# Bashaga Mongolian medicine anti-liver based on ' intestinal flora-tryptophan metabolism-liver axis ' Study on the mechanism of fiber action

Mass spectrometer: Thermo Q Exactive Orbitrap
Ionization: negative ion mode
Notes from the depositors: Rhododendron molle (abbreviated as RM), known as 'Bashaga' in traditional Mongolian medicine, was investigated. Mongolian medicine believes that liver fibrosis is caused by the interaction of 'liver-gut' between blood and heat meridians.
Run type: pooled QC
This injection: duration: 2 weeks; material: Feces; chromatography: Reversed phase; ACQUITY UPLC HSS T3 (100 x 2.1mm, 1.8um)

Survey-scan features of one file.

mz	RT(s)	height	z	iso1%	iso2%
491.284	648	7.9e4	-	-	-
197.962	648	6.2e4	-	-	-
676.439	648	4.7e4	-	-	-
614.448	648	4.3e4	-	-	-
236.949	648	3.7e4	-	-	-
200.954	648	2.3e4	-	-	-
563.431	648	2.3e4	-	-	-
338.761	650	6.2e4	-	-	-
316.779	650	5.6e4	-	-	-
418.916	650	5.0e4	-	-	-
698.910	650	4.2e4	-	-	-
340.899	650	3.8e4	-	-	-
367.264	652	1.0e5	-	-	-
463.343	652	1.0e5	-	-	-
635.450	652	7.7e4	-	-	-
762.573	652	7.2e4	1	77	-
426.801	652	6.4e4	-	-	-
220.846	654	3.5e4	-	-	-
144.916	654	3.3e4	-	-	-
214.953	654	3.3e4	-	-	-
314.879	657	1.3e5	-	-	-
324.254	657	1.3e5	-	-	-
253.144	657	8.2e4	-	-	-
779.562	657	6.8e4	-	-	-
306.823	657	6.2e4	-	-	-
222.840	659	3.8e5	-	-	-
284.841	659	2.6e5	1	22	-
323.813	659	1.3e5	-	-	-
223.840	659	9.1e4	-	-	-
408.791	659	8.1e4	-	-	-
219.872	659	5.6e4	-	-	-
185.968	659	5.3e4	-	-	-
212.910	659	5.3e4	-	-	-
382.866	659	4.1e4	-	-	-
191.107	659	3.3e4	-	-	-
192.934	659	3.2e4	-	-	-
368.317	661	2.6e5	-	-	-
380.317	661	1.5e5	-	-	-
310.842	661	1.3e5	-	-	-
269.212	661	1.3e5	-	-	-
397.813	661	8.8e4	-	-	-
302.957	661	5.1e4	-	-	-
429.820	661	3.9e4	-	-	-
344.842	661	2.3e4	-	-	-
490.151	663	3.6e5	1	24	-
137.023	663	1.6e5	-	-	-
116.932	663	1.1e5	-	-	-
136.025	663	1.1e5	-	-	-
363.987	663	7.2e4	-	-	-
116.961	663	6.4e4	-	-	-
151.889	663	5.5e4	-	-	-
654.458	663	5.3e4	-	-	-
180.999	663	5.2e4	-	-	-
357.889	663	5.0e4	-	-	-
207.102	663	2.4e4	-	-	-
150.888	665	5.0e5	-	-	-
464.135	665	4.2e5	-	-	-
194.905	665	3.3e5	-	-	-
120.895	665	2.5e5	-	-	-
162.913	665	2.0e5	-	-	-
115.915	665	1.8e5	-	-	-
321.043	665	1.7e5	-	-	-
152.886	665	1.6e5	-	-	-
483.242	665	1.2e5	-	-	-
613.445	665	1.1e5	-	-	-
364.981	665	1.1e5	-	-	-
279.009	665	9.5e4	-	-	-
220.872	665	7.5e4	-	-	-
167.836	665	7.3e4	-	-	-
571.437	665	7.1e4	-	-	-
157.970	665	6.5e4	-	-	-
219.825	665	4.7e4	-	-	-
243.906	665	4.0e4	-	-	-
116.894	665	3.8e4	-	-	-
183.933	665	3.8e4	-	-	-
171.831	665	3.6e4	-	-	-
196.025	665	2.8e4	-	-	-
294.775	665	2.5e4	-	-	-
153.868	667	2.2e5	-	-	-
125.928	667	9.8e4	-	-	-
115.925	667	6.9e4	-	-	-
292.779	667	4.1e4	-	-	-
428.317	669	2.6e5	-	-	-
393.843	669	4.9e4	-	-	-
163.025	669	2.4e4	-	-	-
119.946	672	2.2e5	-	-	-
295.228	672	1.4e5	-	-	-
160.934	672	7.6e4	-	-	-
178.839	672	7.1e4	-	-	-
387.935	672	6.7e4	-	-	-
166.022	672	2.9e4	-	-	-
118.926	674	5.4e5	-	-	-
394.332	674	4.1e5	1	35	-
133.922	674	3.3e5	-	-	-
523.070	674	2.9e5	-	-	-
146.921	674	2.7e5	-	-	-
328.052	674	1.9e5	-	-	-
248.960	674	1.7e5	-	-	-
516.166	674	1.5e5	-	-	-
301.033	674	1.5e5	-	-	-
